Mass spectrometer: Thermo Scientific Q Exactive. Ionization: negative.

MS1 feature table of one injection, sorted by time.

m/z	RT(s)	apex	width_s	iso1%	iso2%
366.250	226	4.3e5	22	-	-
323.091	226	3.2e5	19	-	-
312.173	227	2.2e5	24	-	-
116.929	227	3.4e5	28	-	-
118.001	227	2.2e5	92	-	-
291.210	227	3.7e5	10	-	-
116.004	227	3.2e5	110	-	-
224.008	227	2.0e5	92	-	-
169.007	227	1.9e5	103	-	-
253.218	228	8.1e5	13	-	-
98.949	228	8.5e5	12	-	-
100.946	228	2.7e5	10	-	-
241.218	229	6.2e5	12	-	-
255.197	230	5.5e5	12	-	-
208.986	232	2.2e5	21	-	-
227.202	232	1.0e6	11	16	-
171.030	233	2.7e5	14	-	-
223.997	233	9.4e5	10	-	-
329.153	233	3.9e5	10	24	36
225.994	234	2.9e5	11	-	-
146.025	234	2.9e5	37	-	-
293.176	234	9.0e5	11	18	-
215.056	234	3.8e5	17	-	-
297.244	234	3.1e5	11	-	-
341.234	234	2.2e5	12	-	-
199.171	235	9.2e5	9	13	-
275.114	235	3.7e5	19	-	-
161.009	236	1.2e6	14	7	-
289.130	236	8.0e5	12	-	-
253.085	236	4.0e5	17	-	-
174.049	236	3.4e5	18	-	-
224.981	236	2.5e5	12	-	-
269.213	237	6.0e5	9	19	-
277.130	237	3.5e5	10	-	-
245.067	237	3.0e5	20	-	-
185.155	237	2.2e5	8	-	-
299.078	238	4.2e5	10	-	-
159.030	238	2.5e5	16	-	-
172.041	238	2.4e5	10	-	-
243.160	239	3.8e5	11	-	-
171.139	239	7.9e5	8	-	-
217.108	239	5.4e5	8	-	-
148.041	239	3.6e5	15	-	-
241.181	239	3.0e5	7	-	-
311.223	239	2.4e5	7	-	-
179.035	240	3.3e5	6	-	-
227.056	240	2.0e5	11	-	-
512.269	240	7.3e5	6	33	-
177.041	240	7.3e5	10	-	-
271.228	240	3.7e5	5	-	-
285.098	240	3.6e5	9	-	-
299.260	240	3.5e5	6	-	-
189.041	240	3.5e5	21	-	-
313.131	240	3.4e5	8	-	-
271.083	240	2.8e5	13	-	-
333.092	240	2.7e5	5	-	-
315.109	240	2.6e5	12	-	-
301.093	240	1.9e5	16	-	-
211.061	240	1.9e5	10	-	-
297.099	240	3.1e5	7	-	-
274.138	240	2.7e5	10	-	-
237.017	240	1.8e5	9	-	-
163.077	240	4.1e5	5	-	-
555.274	240	4.0e5	5	-	-
201.041	240	3.7e5	9	-	-
496.274	240	3.4e5	5	31	-
256.091	240	1.9e5	8	-	-
311.114	240	1.9e5	7	-	-
227.166	241	1.5e6	5	-	-
259.083	241	7.8e5	9	13	-
113.061	241	5.6e5	8	-	-
149.061	241	4.5e5	5	-	-
269.176	241	5.8e5	5	-	-
359.172	241	4.6e5	6	-	-
299.114	241	3.9e5	10	-	-
199.061	241	3.6e5	8	-	-
287.150	241	3.3e5	6	-	-
345.156	241	2.6e5	10	-	-
153.056	241	2.2e5	7	-	-
355.177	241	2.0e5	6	-	-
371.208	241	1.9e5	5	-	-
241.073	241	1.5e6	4	14	-
265.075	241	1.2e6	5	-	-
507.273	241	9.2e5	5	28	-
241.108	241	6.5e5	6	-	-
301.130	241	5.7e5	7	-	-
283.119	241	4.8e5	6	-	-
313.203	241	4.8e5	5	-	-
243.088	241	4.5e5	12	-	-
343.177	241	4.3e5	5	-	-
283.192	241	3.9e5	9	-	-
341.197	241	3.7e5	5	-	-
329.161	241	3.5e5	6	-	-
317.125	241	3.1e5	8	-	-
303.109	241	3.1e5	11	-	-
193.051	241	2.4e5	5	-	-
329.125	241	2.3e5	8	-	-
267.124	241	2.3e5	5	-	-
313.239	241	2.3e5	5	-	-
325.167	241	2.2e5	6	-	-
301.166	241	2.2e5	6	-	-
343.140	241	2.1e5	9	-	-
267.088	241	1.9e5	20	-	-
155.108	241	1.9e5	6	-	-
255.088	242	1.4e6	9	-	-
167.035	242	1.3e6	7	10	-
255.161	242	1.0e6	4	15	-
123.045	242	7.5e5	7	-	-
253.145	242	7.4e5	5	15	-
202.091	242	7.0e5	4	-	-
185.082	242	6.5e5	6	-	-
211.134	242	6.0e5	4	-	-
187.061	242	5.9e5	10	-	-
229.145	242	5.6e5	16	-	-
271.155	242	5.6e5	5	-	-
287.114	242	5.4e5	11	-	-
285.171	242	4.9e5	4	-	-
297.171	242	4.7e5	5	-	-
313.166	242	4.6e5	6	-	-
249.127	242	4.5e5	4	-	-
141.056	242	3.9e5	6	-	-
311.127	242	3.9e5	7	-	-
275.150	242	3.9e5	5	-	-
159.103	242	3.5e5	7	-	-
293.080	242	3.5e5	4	-	-
287.187	242	3.5e5	5	-	-
169.051	242	3.4e5	13	-	-
217.072	242	3.1e5	16	-	-
125.061	242	3.0e5	7	-	-
309.112	242	3.0e5	10	-	-
327.146	242	2.9e5	6	-	-
341.161	242	2.8e5	5	-	-
381.133	242	2.7e5	12	-	-
152.996	242	2.7e5	9	-	-
281.140	242	2.6e5	4	-	-
253.108	242	2.6e5	5	-	-
155.072	242	2.5e5	6	-	-
225.077	242	2.4e5	7	-	-
311.187	242	2.4e5	5	-	-
211.098	242	2.3e5	5	-	-
343.213	242	2.3e5	5	-	-
228.169	242	2.2e5	5	-	-
228.119	242	2.1e5	4	-	-
301.202	242	1.9e5	4	-	-
373.188	242	1.8e5	6	-	-
325.130	242	1.8e5	9	-	-
231.088	242	1.2e6	7	12	-
187.098	242	1.2e6	4	11	-
145.087	242	9.7e5	5	-	-
185.118	242	8.7e5	4	-	-
227.093	242	8.4e5	6	13	-
762.509	242	7.9e5	4	48	30
245.103	242	7.8e5	6	-	-
239.129	242	7.6e5	4	-	-
299.150	242	7.4e5	4	17	-
197.082	242	6.8e5	5	-	-
255.124	242	6.2e5	5	-	-
285.135	242	6.1e5	5	-	-
273.098	242	5.8e5	21	-	-
335.163	242	5.5e5	5	-	-
185.046	242	5.5e5	10	-	-
229.072	242	5.3e5	10	-	-
269.104	242	5.2e5	6	-	-
201.113	242	5.1e5	4	-	-
315.146	242	5.1e5	7	-	-
226.122	242	5.0e5	4	-	-
335.127	242	4.9e5	4	-	-
201.077	242	4.1e5	6	-	-
229.181	242	3.7e5	4	-	-
199.098	242	3.6e5	7	-	-
269.140	242	3.4e5	5	-	-
183.066	242	3.4e5	10	-	-
271.192	242	3.3e5	4	-	-
307.096	242	3.2e5	5	-	-
250.166	242	3.0e5	4	-	-
173.082	242	2.9e5	6	-	-
395.148	242	2.9e5	6	-	-
357.193	242	2.8e5	5	-	-
331.140	242	2.8e5	8	-	-
379.153	242	2.8e5	5	-	-
319.132	242	2.7e5	3	-	-
325.202	242	2.7e5	5	-	-
311.151	242	2.7e5	6	-	-
357.229	242	2.7e5	4	-	-
267.065	242	2.7e5	4	-	-
225.114	242	2.6e5	4	-	-
351.122	242	2.6e5	6	-	-
371.172	242	2.1e5	6	-	-
892.608	242	2.1e5	4	-	-
327.218	242	2.0e5	5	-	-
369.193	242	2.0e5	4	-	-
321.148	242	1.9e5	4	-	-
295.059	242	1.9e5	6	-	-
329.198	242	1.9e5	7	-	-
349.179	242	1.9e5	5	-	-
355.213	242	1.9e5	6	-	-
289.093	242	1.8e5	14	-	-
113.025	242	1.8e5	10	-	-
199.134	242	1.2e6	4	17	-
257.140	242	1.2e6	4	16	-
